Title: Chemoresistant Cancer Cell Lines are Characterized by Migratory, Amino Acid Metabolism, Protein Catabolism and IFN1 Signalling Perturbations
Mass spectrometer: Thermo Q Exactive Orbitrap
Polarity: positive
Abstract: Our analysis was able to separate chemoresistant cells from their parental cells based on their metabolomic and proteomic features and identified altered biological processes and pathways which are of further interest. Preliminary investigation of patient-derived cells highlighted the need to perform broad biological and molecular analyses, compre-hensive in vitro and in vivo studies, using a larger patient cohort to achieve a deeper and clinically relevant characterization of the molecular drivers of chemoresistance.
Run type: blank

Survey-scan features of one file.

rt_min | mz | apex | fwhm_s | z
24.35 | 146.936 | 7.5e4 | 7 | -
24.37 | 145.001 | 4.3e5 | 34 | -
24.37 | 212.009 | 1.5e5 | 10 | -
24.37 | 195.969 | 9.4e4 | 22 | -
24.37 | 203.053 | 7.6e4 | 13 | -
24.38 | 221.117 | 7.8e4 | 5 | -
24.41 | 146.965 | 1.4e5 | 6 | -
24.41 | 158.097 | 7.6e4 | 18 | -
24.41 | 174.076 | 6.8e4 | 7 | -
24.43 | 219.899 | 9.3e4 | 7 | -
24.43 | 162.913 | 8.3e4 | 18 | -
24.43 | 324.866 | 6.5e4 | 8 | -
24.44 | 121.972 | 6.2e4 | 6 | -
24.46 | 88.075 | 2.5e5 | 9 | -
24.46 | 144.066 | 8.5e4 | 7 | -
24.46 | 417.774 | 8.4e4 | 36 | -
24.48 | 144.934 | 1.5e5 | 10 | -
24.48 | 175.990 | 1.3e5 | 59 | -
24.48 | 130.086 | 9.4e4 | 30 | -
24.48 | 373.258 | 7.9e4 | 10 | -
24.48 | 218.139 | 7.2e4 | 7 | -
24.49 | 300.706 | 1.1e5 | 31 | -
24.49 | 476.306 | 6.7e4 | 12 | -
24.51 | 335.809 | 1.1e5 | 11 | -
24.51 | 252.144 | 8.8e4 | 15 | -
24.51 | 273.923 | 8.6e4 | 12 | -
24.51 | 221.898 | 8.3e4 | 16 | -
24.51 | 90.055 | 7.4e4 | 31 | -
24.51 | 92.071 | 7.4e4 | 33 | -
24.52 | 88.075 | 2.4e5 | 6 | -
24.52 | 185.118 | 9.3e4 | 6 | -
24.54 | 144.938 | 1.7e5 | 19 | -
24.54 | 217.917 | 9.2e4 | 43 | -
24.54 | 103.951 | 8.3e4 | 28 | -
24.54 | 198.906 | 7.9e4 | 12 | -
24.54 | 169.873 | 7.5e4 | 7 | -
24.54 | 122.961 | 6.1e4 | 9 | -
24.56 | 106.086 | 4.2e5 | 43 | -
24.56 | 186.124 | 3.3e5 | 191 | -
24.56 | 344.228 | 9.4e4 | 25 | -
24.56 | 520.334 | 8.9e4 | 17 | -
24.56 | 279.159 | 8.6e4 | 11 | -
24.56 | 201.149 | 7.1e4 | 10 | -
24.56 | 141.966 | 6.5e4 | 20 | -
24.57 | 140.997 | 8.5e4 | 29 | -
24.57 | 324.866 | 8.1e4 | 7 | -
24.57 | 100.076 | 8.0e4 | 15 | -
24.57 | 127.087 | 6.4e4 | 9 | -
24.59 | 97.991 | 5.6e5 | 22 | -
24.59 | 204.123 | 1.1e5 | 92 | -
24.59 | 246.133 | 1.1e5 | 21 | -
24.60 | 418.291 | 3.8e5 | 148 | -
24.60 | 199.990 | 8.0e4 | 9 | -
24.62 | 212.134 | 4.5e5 | 4 | -
24.62 | 145.004 | 3.6e5 | 9 | -
24.62 | 212.051 | 1.7e5 | 7 | -
24.62 | 147.003 | 1.5e5 | 10 | -
24.62 | 133.960 | 7.3e4 | 16 | -
24.62 | 182.023 | 6.6e4 | 17 | -
24.63 | 250.188 | 1.1e5 | 25 | -
24.63 | 253.968 | 9.1e4 | 11 | -
24.63 | 252.144 | 6.9e4 | 10 | -
24.63 | 331.813 | 6.9e4 | 7 | -
24.65 | 212.173 | 1.8e5 | 8 | -
24.65 | 146.961 | 1.3e5 | 24 | -
24.65 | 621.444 | 1.1e5 | 10 | -
24.65 | 120.066 | 9.4e4 | 18 | -
24.65 | 169.086 | 9.2e4 | 42 | -
24.65 | 564.359 | 8.8e4 | 8 | -
24.67 | 163.988 | 8.6e4 | 6 | -
24.67 | 158.097 | 7.6e4 | 22 | -
24.67 | 211.903 | 7.4e4 | 5 | -
24.67 | 193.134 | 7.0e4 | 7 | -
24.70 | 710.219 | 1.9e5 | 4 | -
24.70 | 203.921 | 7.1e4 | 10 | -
24.71 | 212.007 | 1.2e5 | 10 | -
24.71 | 709.933 | 1.1e5 | 5 | -
24.71 | 86.060 | 6.2e4 | 9 | -
24.73 | 145.029 | 1.7e5 | 50 | -
24.73 | 212.018 | 1.6e5 | 10 | -
24.73 | 240.883 | 9.5e4 | 27 | -
24.73 | 279.159 | 9.4e4 | 8 | -
24.73 | 103.951 | 8.0e4 | 8 | -
24.73 | 148.097 | 7.4e4 | 12 | -
24.75 | 229.155 | 1.2e5 | 64 | -
24.75 | 198.001 | 1.2e5 | 68 | -
24.75 | 124.968 | 7.9e4 | 17 | -
24.76 | 212.129 | 4.3e5 | 30 | -
24.76 | 144.960 | 2.9e5 | 10 | -
24.76 | 285.817 | 1.2e5 | 138 | -
24.76 | 275.921 | 9.4e4 | 28 | -
24.76 | 122.961 | 5.9e4 | 4 | -
24.78 | 212.147 | 1.0e5 | 18 | -
24.78 | 125.107 | 1.0e5 | 40 | -
24.78 | 335.809 | 7.9e4 | 12 | -
24.78 | 147.076 | 6.6e4 | 9 | -
24.79 | 212.133 | 2.6e5 | 8 | -
24.81 | 300.204 | 7.9e5 | 4 | 2
24.81 | 212.122 | 4.2e5 | 20 | -
24.81 | 212.055 | 4.1e5 | 12 | -
